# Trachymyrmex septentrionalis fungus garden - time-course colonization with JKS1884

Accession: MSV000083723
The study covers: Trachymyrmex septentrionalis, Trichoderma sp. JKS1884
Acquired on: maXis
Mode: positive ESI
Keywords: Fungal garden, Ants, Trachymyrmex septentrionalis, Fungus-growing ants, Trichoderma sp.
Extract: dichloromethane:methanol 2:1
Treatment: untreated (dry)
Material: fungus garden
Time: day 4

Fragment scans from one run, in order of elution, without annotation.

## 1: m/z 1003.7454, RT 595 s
207.107 15
319.224 33
389.233 19
405.213 19
489.243 14
549.375 13
571.322 17
589.334 59
590.340 28
601.328 13
601.369 13
602.374 13
670.470 16
683.443 14
687.491 23
688.485 24
701.471 19
719.465 29
725.470 16
727.472 14
743.467 45
744.470 20
855.582 24
856.607 13
873.613 83
874.614 35
875.625 14
1003.745 100

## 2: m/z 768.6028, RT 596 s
144.104 10
184.078 17
195.120 12
209.135 10
215.142 100
216.146 17
236.151 20
249.162 16
250.171 12
251.173 10
266.165 9
267.184 9
363.303 10
375.302 68
376.307 26
377.316 29
378.321 11
392.303 9
474.375 39
475.378 14
496.367 9
512.362 17
640.490 10
734.596 41
735.608 9
750.589 27
751.598 19
752.581 11

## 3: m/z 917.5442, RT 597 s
473.193 7
474.206 23
475.211 11
506.226 28
507.238 7
519.197 9
529.226 10
533.216 31
534.224 72
535.233 22
536.243 7
547.235 8
560.239 7
561.256 10
562.257 18
563.260 9
589.243 28
590.247 10
591.250 7
607.258 11
608.262 10
620.260 100
621.264 23
649.266 14
899.534 11
900.538 15
901.544 10
917.549 78

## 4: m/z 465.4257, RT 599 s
123.088 2
183.170 2
195.175 2
201.125 2
243.140 2
256.292 2
298.356 3
315.179 2
335.188 2
340.397 2
368.410 2
410.367 2
430.443 2
448.448 2
463.263 3
465.429 100

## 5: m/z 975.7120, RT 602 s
181.050 20
335.215 10
377.263 12
437.359 10
461.351 17
533.390 15
573.387 13
643.468 13
661.457 20
662.469 14
685.480 11
687.483 12
699.486 10
715.467 11
756.582 14
787.583 17
801.581 14
813.604 16
814.627 10
815.590 14
815.636 14
816.602 11
846.570 10
857.621 14
887.621 10
942.701 13
973.694 24
975.714 100

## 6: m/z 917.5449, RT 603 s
487.212 7
529.222 32
530.227 10
561.248 4
589.244 100
590.249 43
591.255 10
675.282 41
676.279 14
917.540 14

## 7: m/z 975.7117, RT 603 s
195.069 9
333.203 9
377.267 20
449.284 27
461.361 18
478.361 11
519.358 10
560.366 12
561.374 9
601.418 12
631.489 10
643.452 11
661.467 27
662.466 16
673.456 20
685.468 9
688.479 10
701.479 12
755.596 11
801.588 18
811.576 12
815.598 17
830.632 9
845.585 14
923.717 9
941.715 9
973.710 13
975.711 100

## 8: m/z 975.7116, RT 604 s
377.265 12
449.276 10
461.360 8
462.371 8
533.379 9
560.372 9
627.464 8
629.458 8
643.455 9
644.464 11
645.470 11
661.464 25
662.463 11
673.466 11
675.495 10
685.462 15
687.489 9
699.498 8
787.565 9
787.598 10
801.593 16
815.587 18
816.595 8
829.603 8
830.629 9
845.568 15
846.565 13
975.713 100

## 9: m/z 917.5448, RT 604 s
123.115 6
165.098 8
305.201 6
466.228 6
473.202 7
474.212 6
475.206 6
476.228 6
487.206 14
502.240 7
529.218 18
530.225 13
561.243 9
575.250 9
589.245 100
590.246 38
591.256 15
593.286 8
620.256 7
622.277 7
635.285 11
651.278 7
661.294 8
675.213 10
675.283 41
676.298 13
747.622 7
917.537 12

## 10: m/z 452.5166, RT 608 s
121.100 4
149.121 5
177.007 4
187.028 3
193.067 3
200.233 4
201.248 3
228.267 5
264.169 4
280.307 5
284.322 5
300.325 41
342.373 4
353.406 3
356.342 4
356.389 13
376.848 4
415.418 3
432.459 6
432.492 4
449.270 3
450.496 3
452.516 100

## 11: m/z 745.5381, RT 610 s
335.216 12
433.306 100
434.310 28
492.321 16
505.328 9
657.445 22
658.452 13
727.530 5
745.542 8

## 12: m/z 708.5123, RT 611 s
439.203 13
440.209 6
495.267 84
496.269 24
497.275 4
551.328 100
552.329 40
607.392 77
608.394 28
609.403 5
663.451 52
664.462 18
665.454 7

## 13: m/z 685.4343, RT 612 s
685.434 100

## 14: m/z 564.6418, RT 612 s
97.031 1
154.090 1
206.188 1
256.293 1
282.275 1
283.274 1
284.292 1
284.331 2
310.303 3
310.348 1
312.360 2
334.026 1
338.376 1
340.390 2
412.367 1
467.367 1
475.506 1
522.443 1
562.596 1
564.642 100

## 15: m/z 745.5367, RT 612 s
143.051 6
247.120 6
307.169 8
333.197 8
335.214 25
433.306 100
434.303 14
437.304 6
492.325 20
495.272 9
504.350 7
505.327 24
506.330 14
551.328 9
561.392 7
562.383 7
603.560 6
605.572 6
607.400 10
615.433 7
616.444 17
617.435 14
657.422 9
657.473 9
663.451 9
685.427 21
743.609 6
745.545 18

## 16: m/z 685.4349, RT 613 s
685.435 100

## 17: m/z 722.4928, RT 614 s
439.203 19
495.264 86
496.266 24
497.270 6
551.327 86
552.332 29
553.333 5
607.390 66
608.393 26
609.404 6
663.450 29
664.454 15
685.435 100
686.437 6

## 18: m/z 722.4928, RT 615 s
439.202 18
440.207 5
495.264 92
496.268 26
551.327 95
552.331 35
553.331 6
607.389 69
608.395 22
609.392 7
663.457 30
664.458 18
665.465 5
685.435 100
686.435 6

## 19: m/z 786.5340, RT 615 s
122.097 5
123.094 6
124.090 100
125.086 20
184.073 11
439.203 6
495.263 27
496.270 6
551.330 32
552.332 13
607.391 21
608.399 12
663.455 9
664.456 9

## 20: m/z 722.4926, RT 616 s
439.202 11
495.265 59
496.268 18
551.329 52
552.331 17
553.338 5
607.392 38
608.393 13
609.397 5
663.457 15
664.460 8
685.437 100
686.437 5

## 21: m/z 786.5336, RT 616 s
123.094 10
124.089 100
125.086 16
184.075 12
495.267 11
551.325 11
552.334 5
607.396 10
663.452 5

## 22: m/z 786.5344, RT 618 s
123.094 6
124.089 100
125.085 15
184.074 17
495.264 5
551.324 8
607.386 5

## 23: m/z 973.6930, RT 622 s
240.061 32
251.126 24
265.143 35
335.221 35
377.272 28
449.282 24
461.359 34
477.354 21
489.350 21
561.406 22
671.481 30
683.488 34
684.490 23
687.486 21
701.502 28
702.502 29
713.496 100
714.502 33
740.597 40
741.591 27
769.525 36
770.526 25
771.568 23
783.570 42
801.583 73
857.599 25
885.605 48
973.691 93

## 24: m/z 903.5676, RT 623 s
459.211 5
473.231 9
487.238 4
487.269 4
515.245 20
516.243 16
519.235 5
547.265 8
563.225 5
575.266 65
576.268 25
577.277 7
593.277 9
594.275 4
660.296 8
661.302 100
662.309 38
663.314 13
871.548 9
885.556 8
886.589 4
887.549 4
903.568 35

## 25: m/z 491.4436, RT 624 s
182.990 4
199.097 6
221.089 4
270.285 5
431.302 4
450.130 4
462.229 4
489.476 5
491.444 100

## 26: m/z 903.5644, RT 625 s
100.113 6
236.093 6
421.228 6
459.217 14
460.215 6
473.183 7
473.218 7
515.243 41
516.241 11
520.256 8
521.265 6
563.192 5
563.237 9
575.266 59
576.264 31
577.274 11
593.291 6
623.244 26
624.254 10
628.273 7
660.293 11
661.299 100
662.305 29
664.281 5
871.534 5
885.567 15
886.539 8
903.563 21

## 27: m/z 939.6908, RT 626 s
333.200 18
335.217 31
377.267 20
465.234 18
503.250 41
504.250 36
505.248 18
534.259 35
535.260 39
579.259 54
580.265 34
629.473 19
638.278 19
639.285 18
701.506 26
743.528 17
772.588 19
781.565 19
813.597 27
851.596 25
853.617 100
854.637 44
893.639 20
923.713 20
935.568 22
936.560 49
937.558 32
939.697 23

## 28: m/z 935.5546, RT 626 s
333.204 16
465.229 23
467.369 11
480.252 11
493.223 17
503.243 47
504.246 47
505.249 12
534.262 74
535.265 38
536.271 12
551.232 27
552.237 20
579.260 54
580.258 22
581.268 11
620.259 12
638.274 35
639.286 27
667.275 15
693.288 10
851.587 12
853.636 10
893.680 12
917.540 11
918.544 16
919.579 10
935.559 100

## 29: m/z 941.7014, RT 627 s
335.217 34
461.356 18
501.353 15
505.279 17
533.377 15
558.206 16
585.238 18
626.249 17
629.473 26
630.477 16
643.250 16
645.463 16
688.490 14
701.495 24
725.495 16
765.555 16
781.554 17
813.584 20
814.595 23
851.608 16
852.591 14
853.618 100
854.624 60
855.631 19
923.698 25
924.701 20
939.684 14
941.695 83

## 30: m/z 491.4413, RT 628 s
172.853 10
217.118 8
270.310 6
340.403 6
352.828 6
368.383 6
419.238 9
437.427 7
488.413 6
489.250 6
489.301 10
491.441 100

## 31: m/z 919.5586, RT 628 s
477.263 24
491.242 18
492.247 9
503.237 9
506.266 25
507.274 14
518.227 22
519.278 12
534.257 10
535.236 16
535.266 19
536.245 19
549.247 10
563.265 38
564.269 14
578.287 67
579.288 30
591.260 17
592.265 9
604.265 27
605.267 10
609.267 11
622.277 51
623.282 20
651.282 15
901.546 24
902.554 22
919.562 100

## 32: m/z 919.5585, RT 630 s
477.262 21
478.262 7
491.242 14
506.266 25
507.275 9
518.230 15
519.266 10
534.262 8
535.234 12
535.259 14
536.239 17
549.250 8
563.260 33
564.268 13
578.288 67
579.291 22
591.258 21
592.263 9
604.266 22
605.269 9
609.269 9
622.278 45
623.278 17
651.281 12
901.547 27
902.553 25
903.560 11
919.558 100

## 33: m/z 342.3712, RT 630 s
114.133 5
184.206 5
254.283 61
255.287 11
256.297 10
272.294 17
273.300 5
282.309 6
283.317 5
310.345 6
340.390 100
342.370 17

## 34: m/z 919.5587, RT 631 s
477.263 21
491.237 9
503.237 9
506.266 19
507.274 11
518.231 19
519.233 9
519.275 11
534.264 12
535.236 17
535.264 13
536.238 26
549.250 9
563.266 36
564.264 13
578.288 55
579.290 22
591.258 22
592.259 9
604.272 17
609.270 11
622.278 50
623.285 26
651.285 15
901.547 24
902.553 25
903.556 11
919.560 100

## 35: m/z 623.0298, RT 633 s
269.945 8
289.943 13
290.928 10
300.290 12
300.324 41
311.295 7
311.947 9
331.951 14
340.375 11
351.951 8
353.958 11
354.940 7
372.944 7
393.967 23
395.968 10
413.974 11
415.969 7
455.982 18
475.994 27
477.982 59
478.998 8
540.006 78
541.008 11
558.018 27
559.027 10
620.693 39
621.401 12
623.033 100

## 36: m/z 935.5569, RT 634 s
476.264 4
492.263 4
503.242 100
504.246 42
505.254 8
520.249 8
522.257 5
606.283 11
607.254 20
608.257 7
693.290 52
694.292 17
695.292 6
811.559 4
886.551 5
887.574 5
935.552 36

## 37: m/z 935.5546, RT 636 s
161.131 4
476.247 4
503.242 100
504.245 25
505.251 4
506.261 5
520.242 9
521.255 8
548.227 5
606.275 11
607.259 20
608.256 5
693.292 50
694.296 27
695.282 6
832.521 5
935.551 28

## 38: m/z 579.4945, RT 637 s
121.098 1
177.056 1
239.244 1
267.267 1
268.301 2
281.301 1
282.279 5
284.266 2
296.255 1
296.331 3
297.308 1
299.312 2
300.315 3
310.333 1
323.336 1
324.364 2
326.336 1
343.193 1
349.212 1
356.390 1
411.305 1
509.285 1
576.662 2
577.313 1
577.595 1
577.643 1
577.912 1
579.494 100

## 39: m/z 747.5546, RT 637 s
307.164 4
319.217 5
333.206 8
335.219 5
337.234 5
367.190 7
433.307 100
434.310 27
435.316 5
449.300 5
451.307 5
492.317 28
493.321 11
505.333 17
506.331 10
510.330 5
524.335 5
575.400 5
576.411 5
617.418 34
618.418 11
729.538 7
744.527 5
747.552 31

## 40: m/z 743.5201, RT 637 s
157.101 4
175.110 5
184.073 6
185.138 5
189.162 4
333.202 22
334.204 7
377.322 19
378.321 11
394.323 6
433.305 100
434.312 20
492.319 12
505.322 8
617.415 27
743.518 13

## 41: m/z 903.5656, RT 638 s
460.224 18
461.232 10
492.251 18
493.256 8
505.221 10
519.239 23
520.246 94
521.249 33
522.251 7
533.255 5
547.274 8
548.277 17
549.278 5
575.267 14
576.270 6
593.274 14
594.280 5
605.272 4
606.283 86
607.287 35
608.292 6
635.284 16
636.291 6
703.349 6
885.558 13
886.563 23
887.568 12
903.564 100

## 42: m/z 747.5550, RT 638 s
207.098 5
433.307 100
434.310 25
435.313 7
491.276 5
492.314 5
493.325 6
505.332 5
617.419 76
618.420 32
619.424 6
747.555 20

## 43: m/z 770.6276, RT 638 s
110.075 11
147.084 8
157.104 10
164.009 11
173.099 10
175.114 9
236.149 27
251.180 14
269.192 14
279.213 9
309.228 10
377.318 100
378.316 11
393.320 19
402.246 9
426.348 24
474.378 22
514.374 12
569.451 8
640.487 16
641.473 8
734.589 13
736.606 24
737.612 15
750.585 11
751.617 9
752.623 9
770.617 14

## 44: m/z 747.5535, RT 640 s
207.099 11
337.230 5
433.308 100
434.310 33
435.309 7
451.299 7
474.381 4
505.336 6
617.418 81
618.418 29
619.402 5
619.439 7
745.574 6
747.553 22

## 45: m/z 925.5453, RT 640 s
527.203 25
528.200 8
538.233 5
539.244 22
540.247 6
541.222 13
542.227 74
543.231 35
551.239 22
552.247 14
555.233 12
569.254 12
570.260 13
583.268 6
593.264 10
597.246 24
598.249 16
599.251 6
627.253 52
628.262 63
629.260 24
630.275 5
657.270 7
679.306 6
907.536 36
908.540 27
910.519 6
925.548 100

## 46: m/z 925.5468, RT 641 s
527.204 28
528.208 9
537.228 5
538.241 8
539.244 21
541.214 20
542.229 72
543.229 33
551.244 15
552.243 12
555.235 12
556.237 7
569.252 8
570.256 8
571.264 10
583.264 14
595.233 4
597.246 30
598.254 12
627.257 51
628.263 75
629.267 29
630.272 4
657.261 14
907.536 43
908.537 25
909.538 11
925.548 100

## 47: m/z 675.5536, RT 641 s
96.090 2
97.105 1
176.115 3
189.137 1
233.015 1
255.205 2
266.283 1
317.114 2
325.295 2
335.206 2
414.445 2
461.453 2
505.350 2
601.469 1
673.488 1
673.650 1
675.548 100

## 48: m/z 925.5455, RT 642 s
515.252 8
527.206 27
528.217 10
538.238 9
539.243 18
541.217 18
542.228 100
543.235 31
551.235 28
552.241 14
555.239 12
556.238 11
568.244 7
570.259 17
571.272 10
583.271 10
597.249 37
598.256 14
627.262 68
628.264 88
629.268 23
630.274 11
645.266 9
657.270 18
907.541 47
908.540 47
909.545 11
925.550 93

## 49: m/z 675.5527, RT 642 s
121.099 2
125.082 2
133.976 2
163.079 3
165.088 3
181.122 2
212.239 2
217.123 2
218.159 3
271.284 2
411.344 2
417.297 2
418.296 3
533.421 2
593.677 2
641.465 3
675.557 100

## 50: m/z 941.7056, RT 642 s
317.209 9
335.217 25
461.358 8
541.388 14
611.472 9
629.476 16
683.488 12
684.484 7
701.494 24
702.497 16
713.492 14
714.493 7
740.595 10
753.533 18
765.529 57
766.531 25
767.536 10
781.523 10
823.595 11
835.603 40
836.611 30
837.614 13
853.613 100
854.619 53
855.624 14
923.696 12
924.700 10
941.713 20

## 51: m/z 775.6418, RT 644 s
173.144 5
275.187 3
277.223 3
311.288 3
321.158 4
361.155 4
379.251 4
415.048 4
417.254 4
577.473 4
736.531 3
737.621 3
756.647 3
775.639 100
